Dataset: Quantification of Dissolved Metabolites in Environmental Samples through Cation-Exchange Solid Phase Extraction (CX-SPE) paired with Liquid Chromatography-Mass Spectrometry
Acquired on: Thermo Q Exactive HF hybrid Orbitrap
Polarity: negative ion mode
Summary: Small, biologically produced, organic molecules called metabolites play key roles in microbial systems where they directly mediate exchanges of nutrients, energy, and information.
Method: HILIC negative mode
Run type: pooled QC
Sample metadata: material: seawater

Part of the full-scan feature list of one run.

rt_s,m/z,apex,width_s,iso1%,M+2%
1090,114.935,9.8e4,141,-,-
1094,61.027,5.2e4,20,-,-
1094,61.036,5.0e4,47,-,-
1094,108.032,4.1e4,98,-,-
1099,117.020,9.1e4,19,-,-
1099,252.101,4.8e4,18,-,-
1099,189.041,4.4e4,42,-,-
1099,119.048,4.2e4,8,-,-
1099,227.105,4.0e4,18,-,-
1099,118.004,4.0e4,10,-,-
1099,119.043,3.9e4,30,-,-
1100,158.035,7.7e4,8,-,-
1101,114.935,6.9e4,9,-,-
1102,61.997,1.9e5,5,-,-
1104,61.027,4.9e4,10,-,-
1104,227.523,4.0e4,96,-,-
1105,196.976,6.7e4,10,-,-
1108,61.036,5.7e4,7,-,-
1110,125.899,6.6e4,22,-,-
1110,61.027,4.8e4,8,-,-
1111,96.019,4.4e4,12,-,-
1111,123.030,4.2e4,82,-,-
1114,114.935,8.2e4,6,-,-
1114,180.041,4.1e4,29,-,-
1115,182.047,3.9e4,9,-,-
1116,140.046,1.3e5,53,-,-
1116,61.002,1.3e5,8,-,-
1116,94.040,5.1e4,13,-,-
1116,61.027,4.9e4,6,-,-
1119,114.935,8.3e4,9,-,-
1120,360.889,5.2e4,54,-,-
1121,61.998,7.2e4,16,-,-
1123,61.027,5.1e4,16,-,-
1124,151.070,3.8e4,91,-,-
1125,257.968,4.3e4,18,-,-
1126,350.871,3.9e4,41,-,-
1128,114.935,7.3e4,17,-,-
1128,173.035,4.6e4,19,-,-
1129,169.052,9.7e4,13,-,-
1129,157.012,6.5e4,78,-,-
1129,119.035,5.2e4,19,-,-
1129,119.048,4.9e4,12,-,-
1129,212.016,4.7e4,11,-,-
1129,93.018,4.1e4,10,-,-
1129,187.074,4.0e4,43,-,-
1129,107.061,4.0e4,37,-,-
1129,136.015,3.9e4,29,-,-
1129,251.106,3.9e4,20,-,-
1131,61.115,1.7e5,18,-,-
1131,188.083,4.7e4,13,-,-
1131,129.045,4.3e4,34,-,-
1131,259.096,3.9e4,20,-,-
1131,181.052,3.9e4,35,-,-
1131,174.042,3.8e4,39,-,-
1132,144.020,4.3e4,11,-,-
1132,160.070,3.9e4,121,-,-
1133,158.055,4.7e4,33,-,-
1133,93.020,4.4e4,15,-,-
1133,186.067,4.3e4,19,-,-
1134,270.993,6.4e4,13,-,-
1134,250.948,6.1e4,74,-,-
1134,212.133,5.1e4,30,-,-
1135,246.898,4.0e4,58,-,-
1136,214.081,1.6e5,36,-,-
1137,156.041,4.5e4,20,-,-
1138,100.003,7.0e4,106,-,-
1138,61.036,6.8e4,42,-,-
1138,164.035,3.9e4,10,-,-
1138,61.009,3.9e4,14,-,-
1140,61.027,7.2e4,15,-,-
1142,293.177,7.0e4,129,-,-
1142,119.044,4.7e4,48,-,-
1142,426.861,4.0e4,19,-,-
1144,61.027,5.1e4,15,-,-
1146,100.039,1.3e5,99,-,-
1147,212.019,5.2e4,89,-,-
1148,214.081,1.6e5,37,-,-
1149,138.067,2.7e5,60,-,-
1149,146.055,9.5e4,19,-,-
1149,159.031,8.8e4,41,-,-
1149,132.020,8.4e4,9,-,-
1149,195.052,3.9e4,9,-,-
1149,211.063,3.8e4,9,-,-
1150,237.090,7.1e4,8,-,-
1150,61.010,4.3e4,12,-,-
1150,118.004,4.3e4,11,-,-
1150,269.117,4.2e4,32,-,-
1150,163.051,4.1e4,15,-,-
1150,139.062,4.0e4,93,-,-
1150,146.046,3.9e4,18,-,-
1151,61.002,1.7e5,7,-,-
1151,114.935,6.8e4,10,-,-
1151,227.521,4.6e4,36,-,-
1152,183.067,1.3e5,23,-,-
1152,117.020,8.8e4,8,-,-
1152,230.069,6.2e4,38,-,-
1152,178.073,6.2e4,37,-,-
1152,170.047,5.7e4,10,-,-
1152,136.015,4.9e4,24,-,-
1152,205.997,4.4e4,18,-,-
1152,149.071,3.9e4,31,-,-
1152,252.101,3.8e4,18,-,-
1153,223.074,5.6e4,8,-,-
1153,186.042,3.9e4,7,-,-
1157,61.017,1.2e5,8,-,-
1158,110.071,4.6e4,92,-,-
1161,61.003,7.7e4,18,-,-
1162,108.056,1.4e5,53,-,-
1162,104.024,9.7e4,18,-,-
1163,253.085,4.5e4,23,-,-
1166,172.970,1.4e5,296,-,-
1167,298.914,4.2e4,40,-,-
1168,225.004,4.1e4,14,-,-
1169,61.036,6.4e4,29,-,-
1170,61.003,6.6e4,15,-,-
1171,146.046,3.8e4,7,-,-
1172,118.941,3.1e5,235,-,-
1172,244.977,4.7e4,14,-,-
1174,132.867,2.6e5,4,-,-
1174,134.864,2.0e5,4,-,-
1174,61.002,1.3e5,11,-,-
1174,346.873,1.0e5,5,-,-
1174,232.925,9.6e4,134,-,-
1174,99.925,7.2e4,7,-,-
1174,194.940,5.1e4,97,-,-
1177,173.035,5.7e4,30,-,-
1177,61.027,4.2e4,7,-,-
1177,186.067,3.9e4,12,-,-
1182,109.003,3.9e4,16,-,-
1183,214.081,1.1e5,6,-,-
1183,182.490,4.7e4,17,-,-
1183,126.066,4.1e4,24,-,-
1185,118.008,1.0e5,306,-,-
1189,124.059,4.3e4,32,-,-
1190,61.996,2.6e5,11,-,-
1190,61.002,1.2e5,6,-,-
1191,114.935,7.7e4,5,-,-
1191,212.017,4.9e4,24,-,-
1191,93.020,4.2e4,30,-,-
1191,253.085,3.9e4,30,-,-
1192,158.055,4.7e4,28,-,-
1192,282.112,4.2e4,15,-,-
1192,136.015,4.1e4,38,-,-
1192,257.116,3.8e4,25,-,-
1193,125.899,7.8e4,23,-,-
1193,96.032,4.0e4,23,-,-
1194,141.000,9.4e4,68,-,-
1197,94.040,7.5e4,18,-,-
1197,212.133,5.4e4,137,-,-
1198,109.003,4.5e4,47,-,-
1198,146.046,4.5e4,36,-,-
1200,61.002,1.1e5,9,-,-
1203,114.935,6.6e4,4,-,-
1204,139.006,7.7e4,151,-,-
1207,96.969,1.4e5,385,-,-
1207,120.971,9.8e4,269,-,-
1207,61.010,4.5e4,21,-,-
1208,66.017,4.6e4,28,-,-
1209,212.130,5.2e4,11,-,-
1209,155.946,4.9e4,46,-,-
1210,61.017,1.2e5,9,-,-
1210,114.935,7.1e4,8,-,-
1210,61.027,5.8e4,26,-,-
1210,167.046,4.1e4,5,-,-
1211,113.023,4.0e4,19,-,-
1212,204.053,4.2e4,30,-,-
1214,61.004,4.7e4,9,-,-
1217,61.002,1.5e5,14,-,-
1217,114.935,7.5e4,8,-,-
1218,180.926,4.2e4,84,-,-
1219,61.027,6.0e4,47,-,-
1219,217.085,4.1e4,47,-,-
1228,214.081,1.2e5,11,-,-
1229,149.071,4.0e4,35,-,-
1229,222.078,3.8e4,21,-,-
1232,156.056,1.3e5,12,-,-
1233,61.010,6.0e4,8,-,-
1233,126.066,4.9e4,23,-,-
1233,124.040,4.9e4,73,-,-
1233,215.057,4.7e4,58,-,-
1233,251.106,4.2e4,46,-,-
1233,231.100,4.1e4,35,-,-
1233,149.083,3.8e4,42,-,-
1235,115.039,1.1e5,274,-,-
1236,61.005,4.7e4,11,-,-
1238,204.913,7.3e4,105,-,-
1239,102.019,4.2e4,26,-,-
1240,134.072,1.7e5,73,-,-
1240,94.040,7.8e4,15,-,-
1240,229.084,7.4e4,12,-,-
1240,116.959,6.6e4,40,-,-
1240,224.094,6.2e4,15,-,-
1240,157.011,5.4e4,34,-,-
1240,122.054,5.2e4,43,-,-
1240,152.082,4.4e4,63,-,-
1240,61.027,4.2e4,12,-,-
1240,83.032,4.1e4,8,-,-
1240,256.085,3.9e4,39,-,-
1241,96.987,5.3e4,57,-,-
1241,69.016,4.1e4,19,-,-
